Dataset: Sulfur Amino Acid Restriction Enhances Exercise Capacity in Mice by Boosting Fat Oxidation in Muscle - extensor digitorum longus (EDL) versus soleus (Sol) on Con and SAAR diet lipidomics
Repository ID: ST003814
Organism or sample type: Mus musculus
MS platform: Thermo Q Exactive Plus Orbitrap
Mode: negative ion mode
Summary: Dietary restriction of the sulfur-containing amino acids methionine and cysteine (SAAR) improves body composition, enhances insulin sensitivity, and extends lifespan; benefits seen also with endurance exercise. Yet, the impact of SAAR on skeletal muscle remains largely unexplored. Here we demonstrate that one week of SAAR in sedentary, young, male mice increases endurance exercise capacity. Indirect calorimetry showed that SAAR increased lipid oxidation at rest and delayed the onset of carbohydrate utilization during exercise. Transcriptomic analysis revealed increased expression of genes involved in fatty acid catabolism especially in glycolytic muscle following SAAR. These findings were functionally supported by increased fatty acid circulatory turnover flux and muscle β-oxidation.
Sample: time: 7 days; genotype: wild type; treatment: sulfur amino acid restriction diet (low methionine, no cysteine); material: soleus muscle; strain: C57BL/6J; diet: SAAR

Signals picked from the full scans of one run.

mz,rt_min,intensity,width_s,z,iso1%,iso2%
259.119,15.68,2.3e5,13,-,-,-
200.950,15.68,2.2e5,13,-,-,-
271.119,15.68,2.2e5,11,-,-,-
995.788,15.68,2.2e5,10,1,70,-
299.187,15.68,2.1e5,11,-,-,-
201.077,15.68,2.1e5,11,-,-,-
663.630,15.68,2.1e5,10,-,-,-
204.904,15.68,2.1e5,11,-,-,-
229.145,15.68,2.1e5,11,-,-,-
241.002,15.68,2.0e5,13,-,-,-
501.206,15.68,1.8e5,8,-,-,-
659.551,15.68,1.8e5,14,-,-,-
397.227,15.68,1.7e5,10,-,-,-
257.103,15.68,1.7e5,14,-,-,-
341.196,15.68,1.7e5,13,-,-,-
313.239,15.68,1.7e5,11,-,-,-
329.161,15.68,1.7e5,13,-,-,-
315.182,15.68,1.7e5,13,-,-,-
305.023,15.68,1.6e5,11,-,-,-
321.211,15.68,1.6e5,10,-,-,-
257.176,15.68,1.6e5,11,-,-,-
281.176,15.68,1.6e5,13,-,-,-
287.114,15.68,1.6e5,15,-,-,-
201.905,15.68,1.6e5,8,-,-,-
417.213,15.68,1.5e5,17,-,-,-
234.976,15.68,1.5e5,14,-,-,-
691.662,15.68,1.5e5,8,-,-,-
243.088,15.68,1.5e5,13,-,-,-
227.129,15.68,1.5e5,13,-,-,-
345.156,15.68,1.5e5,14,-,-,-
301.130,15.68,1.5e5,13,-,-,-
231.124,15.68,1.4e5,11,-,-,-
217.108,15.68,1.4e5,11,-,-,-
736.230,15.68,1.4e5,14,-,-,-
271.155,15.68,1.4e5,11,-,-,-
752.533,15.68,1.4e5,7,-,-,-
250.054,15.68,1.4e5,13,-,-,-
297.870,15.68,1.4e5,17,-,-,-
258.921,15.68,1.3e5,15,-,-,-
341.223,15.68,1.3e5,8,-,-,-
269.140,15.68,1.3e5,11,-,-,-
383.167,15.68,1.3e5,10,-,-,-
226.982,15.68,1.3e5,13,-,-,-
223.134,15.68,1.3e5,13,-,-,-
382.131,15.68,1.3e5,7,-,-,-
407.187,15.68,1.3e5,34,-,-,-
259.155,15.68,1.3e5,14,-,-,-
285.134,15.68,1.3e5,11,-,-,-
368.242,15.68,1.3e5,7,-,-,-
213.113,15.68,1.2e5,18,-,-,-
285.171,15.68,1.2e5,10,-,-,-
506.205,15.68,1.2e5,10,-,-,-
763.284,15.68,1.2e5,14,-,-,-
301.166,15.68,1.2e5,13,-,-,-
503.250,15.68,1.2e5,8,-,-,-
317.161,15.68,1.2e5,15,-,-,-
419.240,15.68,1.2e5,11,-,-,-
810.279,15.68,1.2e5,6,-,-,-
761.591,15.68,1.2e5,11,3,104,-
287.150,15.68,1.2e5,13,-,-,-
343.212,15.68,1.2e5,10,-,-,-
271.192,15.68,1.1e5,7,-,-,-
677.647,15.68,1.1e5,7,-,-,-
331.177,15.68,1.1e5,15,-,-,-
211.098,15.68,1.1e5,14,-,-,-
967.881,15.68,1.1e5,7,-,-,-
373.187,15.68,1.1e5,17,-,-,-
259.082,15.68,1.0e5,14,-,-,-
357.192,15.68,1.0e5,20,-,-,-
343.140,15.68,1.0e5,13,-,-,-
277.145,15.68,1.0e5,14,-,-,-
295.155,15.68,9.9e4,13,-,-,-
495.442,15.68,9.8e4,31,-,-,-
401.131,15.68,9.8e4,11,-,-,-
242.997,15.68,9.7e4,7,-,-,-
327.145,15.68,9.6e4,15,-,-,-
731.611,15.68,9.6e4,14,-,-,-
317.124,15.68,9.5e4,13,-,-,-
567.421,15.68,9.3e4,49,-,-,-
253.827,15.68,9.3e4,29,-,-,-
273.171,15.68,9.2e4,8,-,-,-
363.252,15.68,9.2e4,13,-,-,-
551.541,15.68,9.0e4,11,-,-,-
665.967,15.68,8.9e4,29,-,-,-
375.181,15.68,8.7e4,14,-,-,-
661.552,15.68,8.3e4,8,-,-,-
331.140,15.68,8.2e4,11,-,-,-
733.602,15.68,8.2e4,15,-,-,-
672.488,15.70,4.7e5,11,1,43,-
701.516,15.70,4.1e5,8,1,48,26
717.573,15.70,3.5e5,11,-,-,-
201.113,15.70,3.0e5,11,-,-,-
973.811,15.70,2.8e5,7,1,62,53
353.201,15.70,2.8e5,10,-,-,-
243.160,15.70,2.7e5,10,-,-,-
227.093,15.70,2.3e5,11,-,-,-
231.088,15.70,2.2e5,15,-,-,-
806.572,15.70,2.1e5,11,-,-,-
396.146,15.70,2.1e5,10,-,-,-
327.181,15.70,2.0e5,11,-,-,-
241.108,15.70,1.9e5,11,-,-,-
981.770,15.70,1.9e5,7,-,-,-
387.027,15.70,1.7e5,11,-,-,-
315.145,15.70,1.7e5,14,-,-,-
202.904,15.70,1.6e5,11,-,-,-
325.166,15.70,1.6e5,15,-,-,-
255.088,15.70,1.5e5,11,-,-,-
393.172,15.70,1.5e5,119,-,-,-
359.172,15.70,1.4e5,11,-,-,-
337.206,15.70,1.4e5,15,-,-,-
213.077,15.70,1.3e5,15,-,-,-
255.124,15.70,1.3e5,13,-,-,-
403.198,15.70,1.2e5,11,-,-,-
831.657,15.70,1.2e5,7,-,-,-
993.789,15.70,1.2e5,10,-,-,-
424.178,15.70,1.2e5,8,-,-,-
225.985,15.70,1.1e5,10,-,-,-
708.627,15.70,1.1e5,6,-,-,-
661.651,15.70,1.1e5,11,-,-,-
327.218,15.70,1.1e5,10,-,-,-
285.098,15.70,1.1e5,13,-,-,-
260.917,15.70,1.0e5,7,-,-,-
832.646,15.70,9.9e4,10,-,-,-
245.140,15.70,9.8e4,11,-,-,-
224.951,15.70,9.7e4,8,-,-,-
357.156,15.70,9.5e4,14,-,-,-
375.167,15.70,9.5e4,8,-,-,-
389.182,15.70,8.7e4,10,-,-,-
387.203,15.70,8.6e4,14,-,-,-
447.272,15.70,8.5e4,10,-,-,-
271.083,15.70,8.3e4,13,-,-,-
702.546,15.73,6.1e5,8,1,43,-
744.592,15.73,3.6e5,11,-,-,-
728.535,15.73,3.4e5,11,1,47,-
473.400,15.73,3.2e5,6,-,-,-
463.378,15.73,2.6e5,8,-,-,-
490.302,15.73,2.1e5,11,-,-,-
273.098,15.73,1.6e5,15,-,-,-
289.129,15.73,1.0e5,17,-,-,-
350.126,15.73,1.0e5,8,-,-,-
265.849,15.73,9.8e4,46,-,-,-
311.150,15.73,9.3e4,27,-,-,-
329.197,15.73,7.1e4,8,-,-,-
927.679,15.75,5.7e5,11,1,58,-
779.592,15.75,3.8e5,13,-,-,-
778.597,15.75,3.5e5,13,-,-,-
404.105,15.75,3.2e5,13,-,-,-
309.102,15.75,2.9e5,15,-,-,-
728.595,15.75,2.9e5,11,-,-,-
903.634,15.75,2.1e5,7,-,-,-
671.587,15.75,1.7e5,15,-,-,-
263.852,15.75,1.0e5,27,-,-,-
696.615,15.75,9.7e4,14,-,-,-
313.130,15.75,9.2e4,15,-,-,-
229.072,15.75,8.1e4,13,-,-,-
841.630,15.77,3.8e5,63,-,-,-
727.529,15.77,3.5e5,27,-,-,-
754.548,15.77,2.1e5,27,1,57,-
701.578,15.77,2.0e5,11,-,-,-
768.672,15.77,1.7e5,7,-,-,-
796.589,15.77,1.1e5,21,-,-,-
808.705,15.77,1.0e5,10,-,-,-
861.644,15.77,9.8e4,13,-,-,-
858.669,15.80,4.1e5,10,1,43,-
929.649,15.80,2.7e5,10,1,92,75
834.624,15.80,2.1e5,7,1,63,58
798.646,15.80,1.9e5,8,-,-,-
797.650,15.80,1.5e5,8,-,-,-
956.664,15.80,1.2e5,14,1,67,-
907.605,15.80,1.1e5,7,-,-,-
581.458,15.80,9.0e4,6,-,-,-
905.603,15.82,9.7e4,10,-,-,-
683.597,15.82,9.3e4,14,-,-,-
742.324,15.84,2.1e5,17,-,-,-
553.447,15.84,1.6e5,8,-,-,-
597.584,15.84,1.5e5,13,1,37,-
645.619,15.84,1.1e5,8,-,-,-
290.969,15.84,7.2e4,22,-,-,-
933.322,15.84,7.1e4,7,-,-,-
714.302,15.87,5.2e5,15,1,32,33
723.537,15.87,4.5e5,13,1,59,-
563.552,15.87,3.4e5,11,1,33,19
638.574,15.87,3.0e5,10,1,45,-
609.559,15.87,2.7e5,10,1,41,-
745.707,15.87,2.0e5,13,1,48,-
675.478,15.87,1.4e5,10,-,-,-
819.792,15.87,1.3e5,11,1,65,-
505.499,15.87,1.1e5,13,-,-,-
847.822,15.87,1.1e5,13,1,54,-
862.444,15.87,6.9e4,13,-,-,-
810.564,15.89,1.5e5,10,1,43,-
677.547,15.89,8.6e4,6,-,-,-
786.519,15.89,7.7e4,7,-,-,-
884.684,15.91,1.0e5,8,-,-,-
714.624,15.91,7.1e4,13,-,-,-
673.651,15.91,6.7e4,8,-,-,-
675.521,15.94,5.9e5,8,-,-,-
698.504,15.94,4.2e5,15,-,-,-
752.342,15.94,2.9e5,11,1,39,93
694.532,15.94,2.3e5,10,-,-,-
671.484,15.94,2.1e5,10,-,-,-
637.505,15.94,1.4e5,10,-,-,-
756.337,15.94,1.0e5,7,-,-,-
710.315,15.94,9.3e4,210,-,-,-
613.505,15.94,8.6e4,11,-,-,-
720.356,15.94,7.0e4,50,-,-,-
847.738,15.96,9.7e4,8,1,65,-
719.690,15.96,8.7e4,8,-,-,-
803.750,15.96,6.8e4,20,-,-,-
538.520,15.98,1.8e5,10,1,38,-
738.662,15.98,1.5e5,10,-,-,-
393.374,15.98,6.6e4,10,-,-,-
725.536,16.01,4.8e5,8,1,51,-
583.568,16.01,6.6e4,22,-,-,-
842.674,16.03,2.0e5,8,1,51,-
639.522,16.05,1.5e5,13,1,48,-
884.579,16.05,1.3e5,8,1,63,-
647.635,16.05,1.3e5,18,1,49,-
818.629,16.05,1.2e5,7,-,-,-
775.754,16.05,8.9e4,15,1,51,-
537.489,16.08,3.9e5,34,1,39,-
724.517,16.08,3.3e5,8,-,-,-
778.357,16.08,2.2e5,8,1,45,90
720.548,16.08,2.0e5,8,-,-,-
663.522,16.08,1.8e5,10,1,42,-
697.503,16.08,1.7e5,18,-,-,-
844.644,16.08,1.4e5,11,1,72,-
873.755,16.08,9.8e4,8,1,80,-
862.593,16.08,9.6e4,60,-,-,-
901.787,16.08,8.2e4,10,-,-,-
835.299,16.08,7.3e4,27,-,-,-
710.643,16.10,4.2e5,13,1,53,14
680.512,16.10,2.9e5,10,1,48,-
835.647,16.10,2.7e5,11,1,61,58
868.689,16.10,2.4e5,10,1,61,-
683.625,16.10,2.4e5,11,1,42,38
941.695,16.10,2.3e5,11,1,55,20
782.352,16.10,9.1e4,6,-,-,-
808.634,16.10,7.9e4,18,-,-,-
709.564,16.10,7.7e4,20,-,-,-
693.652,16.10,6.9e4,8,-,-,-
723.522,16.10,6.6e4,7,-,-,-
772.587,16.12,2.7e5,10,1,46,-
754.579,16.12,2.0e5,20,1,35,-
862.665,16.12,1.3e5,11,1,66,-
692.343,16.12,1.1e5,8,-,-,-
535.508,16.12,8.9e4,22,-,-,-
857.595,16.15,8.2e4,35,-,-,-
833.760,16.15,7.0e4,21,-,-,-
893.609,16.15,6.8e4,14,-,-,-
661.440,16.17,3.7e5,10,1,52,-
969.610,16.17,2.3e5,10,1,57,-
804.589,16.17,2.0e5,20,1,46,-
477.393,16.17,1.5e5,11,-,-,-
689.682,16.17,1.5e5,10,1,48,-
573.490,16.17,1.4e5,8,-,-,-
981.871,16.17,1.1e5,11,1,66,-
558.228,16.17,1.0e5,7,-,-,-
556.231,16.17,9.7e4,7,-,-,-
760.298,16.17,7.7e4,6,-,-,-
915.600,16.17,7.1e4,10,-,-,-
997.855,16.19,5.2e5,15,1,55,23
479.484,16.19,3.0e5,50,1,34,-
615.442,16.19,1.9e5,8,-,-,-
807.632,16.19,1.4e5,18,-,-,-
421.405,16.19,1.1e5,17,-,-,-
509.457,16.19,9.2e4,29,-,-,-
610.580,16.19,8.5e4,7,-,-,-
724.582,16.19,7.5e4,10,-,-,-
667.600,16.19,7.4e4,24,-,-,-
797.604,16.19,7.3e4,34,1,81,-
637.591,16.22,1.6e5,11,1,52,-
973.810,16.22,1.5e5,14,1,54,50
649.590,16.22,1.3e5,32,1,39,-
569.437,16.22,1.1e5,46,1,59,-
617.458,16.22,1.1e5,8,-,-,-
805.766,16.22,8.8e4,42,1,71,-
728.276,16.22,7.6e4,11,-,-,-
501.432,16.24,3.1e5,10,1,35,-
713.621,16.24,2.8e5,14,1,66,-
951.887,16.24,1.7e5,11,1,61,-
923.855,16.24,1.6e5,13,1,77,-
655.563,16.24,9.1e4,6,-,-,-
670.533,16.24,8.0e4,6,-,-,-
652.588,16.26,6.2e5,10,1,43,-
671.528,16.26,3.4e5,10,1,41,-
665.537,16.26,2.0e5,14,1,44,-
701.323,16.26,1.2e5,8,1,59,-
653.470,16.26,1.2e5,7,-,-,-
813.597,16.26,1.2e5,45,-,-,-
993.801,16.26,7.8e4,15,1,75,-
366.271,16.26,6.8e4,20,-,-,-
603.476,16.29,3.5e5,11,1,38,42
674.503,16.29,1.3e5,17,-,-,-
551.505,16.29,8.4e4,38,-,-,-
671.620,16.29,7.2e4,41,-,-,-
591.454,16.31,9.9e4,8,-,-,-
730.339,16.31,8.7e4,8,-,-,-
979.790,16.31,7.9e4,8,-,-,-
519.421,16.31,7.0e4,34,-,-,-
636.594,16.36,1.8e5,11,-,-,-
313.218,16.36,1.5e5,22,-,-,-
304.707,16.36,1.0e5,17,-,-,-
696.548,16.38,2.7e5,10,-,-,-
549.525,16.38,1.4e5,24,-,-,-
849.754,16.38,1.2e5,8,1,67,-
856.689,16.38,7.8e4,8,-,-,-
773.738,16.38,7.3e4,22,-,-,-
302.710,16.38,7.1e4,11,-,-,-
700.519,16.40,3.9e5,10,1,44,-
754.357,16.40,2.7e5,10,1,49,90
673.500,16.40,1.8e5,10,-,-,-
683.597,16.40,1.1e5,28,-,-,-
639.521,16.40,9.8e4,11,-,-,-
877.785,16.40,8.8e4,11,-,-,-
878.790,16.40,8.0e4,8,-,-,-
758.352,16.40,7.9e4,7,-,-,-
678.605,16.43,5.3e5,11,1,39,-
299.202,16.43,2.0e5,15,-,-,-
703.698,16.43,1.0e5,15,-,-,-
521.437,16.43,9.7e4,14,-,-,-
955.710,16.45,4.2e5,11,1,51,19
747.723,16.45,3.1e5,10,1,58,-
533.530,16.45,1.9e5,10,-,-,-
754.657,16.45,8.7e4,21,-,-,-
810.719,16.45,7.6e4,6,-,-,-
876.681,16.47,3.2e5,10,1,53,16
625.438,16.47,1.5e5,8,-,-,-
931.665,16.47,1.2e5,10,1,51,-
799.662,16.47,8.1e4,10,-,-,-
886.699,16.50,4.7e5,10,1,62,21
862.655,16.50,2.9e5,8,1,69,42
654.607,16.50,2.4e5,14,1,37,-
787.755,16.50,2.1e5,13,1,52,-
826.676,16.50,1.5e5,8,1,49,-
698.632,16.50,1.0e5,10,-,-,-
773.588,16.52,2.8e5,8,1,56,-
707.597,16.52,2.1e5,10,1,39,-
683.528,16.52,2.0e5,10,1,39,-
687.666,16.52,1.2e5,8,-,-,-
723.561,16.54,5.7e5,11,1,46,-
726.534,16.54,2.2e5,10,-,-,-
682.528,16.54,1.6e5,14,-,-,-
780.372,16.54,1.3e5,11,1,45,-
756.592,16.54,1.3e5,11,-,-,-
699.520,16.54,1.1e5,18,-,-,-
644.598,16.54,1.1e5,8,-,-,-
753.652,16.54,1.1e5,15,-,-,-
990.628,16.54,7.1e4,10,-,-,-
807.610,16.54,6.6e4,15,-,-,-
557.437,16.57,1.7e5,22,1,55,-
782.370,16.57,1.6e5,13,1,49,-
501.432,16.57,1.6e5,10,-,-,-
722.561,16.57,1.3e5,8,-,-,-
962.596,16.57,1.2e5,14,1,57,-
761.738,16.57,9.8e4,11,-,-,-
866.339,16.57,8.5e4,11,-,-,-
491.409,16.57,8.3e4,14,-,-,-
654.580,16.59,5.2e5,11,1,43,13
591.582,16.59,1.5e5,10,-,-,-
637.590,16.59,1.2e5,10,-,-,-
789.627,16.59,9.5e4,11,-,-,-
699.479,16.59,8.4e4,57,-,-,-
611.563,16.59,7.0e4,41,-,-,-
571.453,16.61,4.8e5,35,1,46,-
627.561,16.61,4.7e5,11,1,41,32
666.605,16.61,2.3e5,10,1,61,-
760.310,16.61,8.3e4,27,-,-,-
255.103,16.61,7.2e4,41,-,-,-
981.873,16.64,1.5e5,13,1,63,-
747.562,16.64,1.4e5,7,-,-,-
547.546,16.64,1.1e5,10,-,-,-
706.528,16.64,1.1e5,7,-,-,-
641.537,16.64,9.1e4,17,-,-,-
742.987,16.64,7.0e4,20,-,-,-
679.511,16.66,3.4e5,7,-,-,-
780.708,16.66,1.4e5,7,-,-,-
681.507,16.66,1.1e5,7,-,-,-
753.692,16.66,8.1e4,8,-,-,-
870.704,16.68,4.1e5,10,1,59,-
563.540,16.68,8.4e4,35,-,-,-
846.660,16.71,2.1e5,10,1,66,60
768.671,16.73,9.7e4,10,-,-,-
565.521,16.75,4.1e5,28,1,45,-
735.698,16.75,3.0e5,10,1,48,20
729.569,16.75,2.6e5,11,1,44,-
681.527,16.75,7.9e4,14,-,-,-
692.621,16.78,5.2e5,15,1,42,-
667.553,16.78,1.7e5,15,1,34,-
765.197,16.78,1.3e5,11,-,-,-
834.330,16.78,9.0e4,141,-,-,-
687.191,16.80,2.7e5,11,1,38,-
758.952,16.80,1.5e5,18,1,51,-
720.376,16.80,1.3e5,10,-,-,-
887.723,16.80,9.2e4,10,1,76,-
718.315,16.80,7.5e4,84,-,-,-
595.578,16.82,3.5e5,10,1,41,16
738.663,16.82,1.3e5,10,-,-,-
712.648,16.82,1.2e5,15,-,-,-
301.217,16.82,1.0e5,154,-,-,-
